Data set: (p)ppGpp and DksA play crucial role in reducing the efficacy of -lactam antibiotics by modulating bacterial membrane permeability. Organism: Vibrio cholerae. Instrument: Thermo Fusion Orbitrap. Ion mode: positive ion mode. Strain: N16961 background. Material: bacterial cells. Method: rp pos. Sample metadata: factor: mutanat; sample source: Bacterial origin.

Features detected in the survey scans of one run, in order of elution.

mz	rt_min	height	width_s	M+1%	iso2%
243.196	2.88	4.1e3	12	-	-
278.233	2.88	3.8e3	27	-	-
141.091	2.91	1.2e4	14	-	-
133.101	2.91	1.1e4	23	-	-
299.100	2.91	8.4e3	11	-	-
247.129	2.91	8.1e3	16	-	-
406.146	2.94	1.1e4	18	-	-
594.158	2.94	5.1e3	44	-	-
117.102	2.94	4.2e3	12	-	-
107.967	2.94	3.9e3	11	-	-
281.074	2.97	3.4e4	14	12	-
199.206	2.97	1.6e4	190	-	-
167.055	2.97	1.5e4	143	-	-
233.150	2.97	1.3e4	9	-	-
260.161	2.97	1.2e4	11	-	-
166.072	2.97	7.1e3	7	-	-
315.050	2.97	6.4e3	12	-	-
331.198	2.97	5.7e3	7	-	-
223.160	2.97	5.7e3	18	-	-
119.070	2.97	5.5e3	96	-	-
179.179	2.97	4.0e3	12	-	-
136.120	2.97	4.0e3	11	-	-
289.237	2.97	3.1e3	11	-	-
406.353	3.00	2.7e4	9	-	-
323.064	3.00	4.5e3	14	-	-
267.195	3.00	4.2e3	16	-	-
154.084	3.03	2.0e4	9	-	-
392.337	3.03	1.7e4	7	-	-
390.187	3.03	1.5e4	9	-	-
418.316	3.03	1.1e4	9	-	-
298.086	3.03	9.0e3	126	-	-
352.091	3.03	7.2e3	14	-	-
107.001	3.03	6.1e3	51	-	-
215.201	3.03	5.5e3	161	-	-
115.039	3.03	5.3e3	9	-	-
206.198	3.03	3.9e3	44	-	-
329.056	3.03	3.5e3	9	-	-
100.084	3.05	7.8e3	197	-	-
193.121	3.05	5.3e3	48	-	-
72.089	3.05	3.4e3	18	-	-
88.039	3.05	3.2e3	19	-	-
466.113	3.08	6.1e3	19	-	-
272.230	3.08	5.4e3	50	-	-
151.009	3.08	4.3e3	18	-	-
151.975	3.08	3.5e3	23	-	-
255.268	3.11	1.2e4	154	-	-
357.067	3.11	9.2e3	156	-	-
302.172	3.11	5.0e3	44	-	-
175.148	3.11	4.6e3	37	-	-
226.097	3.11	3.7e3	12	-	-
148.976	3.14	4.7e4	23	-	-
308.081	3.14	2.6e4	23	34	-
111.023	3.14	1.9e4	181	-	-
635.141	3.14	1.4e4	23	-	-
183.102	3.14	9.4e3	19	-	-
449.122	3.14	5.8e3	69	-	-
241.253	3.14	5.4e3	25	-	-
431.086	3.14	5.1e3	14	-	-
267.232	3.14	4.2e3	41	-	-
112.084	3.14	4.0e3	14	-	-
95.061	3.14	3.6e3	25	-	-
177.007	3.14	3.3e3	9	-	-
375.188	3.17	1.2e4	12	-	-
157.084	3.17	1.2e4	85	-	-
156.138	3.17	1.2e4	12	-	-
177.992	3.17	9.5e3	172	-	-
326.057	3.17	8.6e3	16	-	-
165.164	3.17	6.6e3	152	-	-
225.149	3.17	4.4e3	19	-	-
219.211	3.17	4.0e3	19	-	-
241.205	3.17	3.5e3	18	-	-
223.097	3.17	3.4e3	35	-	-
220.064	3.20	4.6e4	11	-	-
393.083	3.20	8.9e3	303	-	-
125.133	3.20	7.5e3	212	-	-
225.196	3.20	7.2e3	277	-	-
161.970	3.20	6.1e3	80	-	-
142.167	3.20	5.0e3	60	-	-
104.071	3.20	4.6e3	30	-	-
239.149	3.20	4.0e3	14	-	-
194.162	3.20	3.9e3	18	-	-
158.003	3.20	3.7e3	16	-	-
176.971	3.20	3.4e3	25	-	-
115.039	3.23	7.3e3	18	-	-
203.107	3.23	5.6e3	58	-	-
174.128	3.23	5.5e3	101	-	-
128.107	3.23	4.4e3	11	-	-
316.133	3.23	4.2e3	28	-	-
285.243	3.23	3.9e3	14	-	-
334.161	3.23	3.9e3	9	-	-
306.243	3.23	3.8e3	25	-	-
278.233	3.23	3.7e3	14	-	-
141.091	3.26	1.4e4	60	-	-
248.967	3.26	7.4e3	43	-	-
141.055	3.26	4.6e3	44	-	-
260.161	3.26	4.2e3	7	-	-
127.050	3.29	3.9e4	9	-	-
141.066	3.29	4.6e3	34	-	-
136.120	3.29	4.0e3	14	-	-
217.216	3.32	3.8e4	167	-	-
155.070	3.32	6.5e3	147	-	-
223.160	3.32	6.0e3	43	-	-
201.185	3.32	5.9e3	151	-	-
131.951	3.32	5.5e3	28	-	-
234.134	3.32	5.0e3	11	-	-
375.102	3.32	4.6e3	21	-	-
373.081	3.32	4.3e3	9	-	-
163.039	3.32	4.0e3	9	-	-
130.131	3.32	3.9e3	14	-	-
117.102	3.32	3.7e3	14	-	-
129.055	3.35	1.4e4	7	-	-
374.103	3.35	1.0e4	97	-	-
136.076	3.35	4.2e3	28	-	-
271.263	3.38	1.8e4	191	-	-
169.047	3.38	1.7e4	7	-	-
99.117	3.38	1.7e4	191	-	-
77.060	3.38	1.0e4	131	-	-
118.050	3.38	7.6e3	280	-	-
282.279	3.38	6.7e3	78	-	-
392.288	3.38	5.9e3	46	-	-
394.347	3.38	5.9e3	71	-	-
74.068	3.38	5.9e3	142	-	-
203.143	3.38	4.8e3	58	-	-
90.063	3.38	4.0e3	57	-	-
175.112	3.38	3.4e3	35	-	-
167.107	3.41	1.5e4	301	-	-
99.044	3.41	1.2e4	257	-	-
108.081	3.41	9.1e3	147	-	-
332.280	3.41	6.3e3	60	-	-
229.180	3.41	5.2e3	89	-	-
237.184	3.41	5.1e3	30	-	-
139.139	3.41	4.7e3	51	-	-
428.382	3.41	4.2e3	16	-	-
211.133	3.41	4.2e3	69	-	-
201.112	3.41	4.2e3	57	-	-
270.251	3.41	3.9e3	14	-	-
184.986	3.41	3.7e3	16	-	-
306.081	3.44	3.0e4	9	-	-
463.131	3.44	1.5e4	344	31	-
183.174	3.44	1.5e4	191	-	-
285.096	3.44	5.8e3	7	-	-
139.039	3.44	3.9e3	16	-	-
462.147	3.47	4.7e4	401	35	-
239.162	3.47	4.7e4	129	-	-
259.092	3.47	1.9e4	7	-	-
233.150	3.47	1.3e4	7	-	-
178.964	3.47	8.7e3	87	-	-
183.101	3.47	8.7e3	19	-	-
288.225	3.47	6.8e3	106	-	-
193.122	3.47	6.7e3	39	-	-
227.164	3.47	5.7e3	138	-	-
213.149	3.47	5.4e3	53	-	-
100.039	3.47	4.8e3	53	-	-
129.066	3.47	4.6e3	78	-	-
81.053	3.47	4.3e3	19	-	-
143.034	3.47	3.9e3	16	-	-
130.965	3.50	2.3e4	80	-	-
151.075	3.50	1.5e4	191	-	-
133.101	3.50	1.4e4	289	-	-
284.267	3.50	8.3e3	101	-	-
235.154	3.50	7.3e3	44	-	-
225.183	3.50	6.6e3	126	-	-
165.127	3.50	5.8e3	145	-	-
243.232	3.50	5.5e3	156	-	-
251.201	3.50	4.9e3	32	-	-
187.169	3.50	4.9e3	97	-	-
175.148	3.50	4.5e3	27	-	-
104.071	3.50	4.4e3	21	-	-
88.039	3.50	3.9e3	18	-	-
267.196	3.50	3.8e3	18	-	-
181.085	3.50	3.5e3	32	-	-
148.976	3.53	4.4e4	57	-	-
162.991	3.53	2.0e4	28	-	-
139.018	3.53	2.0e4	67	-	-
139.148	3.53	9.9e3	519	-	-
72.045	3.53	9.4e3	58	-	-
141.014	3.53	6.7e3	44	-	-
117.055	3.53	6.3e3	149	-	-
169.086	3.53	6.2e3	35	-	-
299.126	3.53	6.1e3	64	-	-
81.045	3.53	4.8e3	51	-	-
102.128	3.53	4.8e3	37	-	-
166.094	3.53	4.5e3	16	-	-
173.079	3.53	4.3e3	12	-	-
225.149	3.53	3.8e3	21	-	-
221.190	3.56	1.3e4	491	-	-
161.012	3.56	1.2e4	113	-	-
179.143	3.56	1.1e4	28	-	-
197.190	3.56	8.9e3	188	-	-
206.102	3.56	7.6e3	50	-	-
100.112	3.56	5.2e3	73	-	-
520.140	3.56	5.0e3	35	-	-
189.112	3.56	4.0e3	19	-	-
233.190	3.56	3.4e3	18	-	-
251.064	3.59	3.0e4	7	-	-
230.629	3.59	1.2e4	7	-	-
702.092	3.59	9.2e3	25	-	-
255.172	3.59	7.8e3	76	-	-
187.097	3.59	5.4e3	25	-	-
256.160	3.59	5.3e3	30	-	-
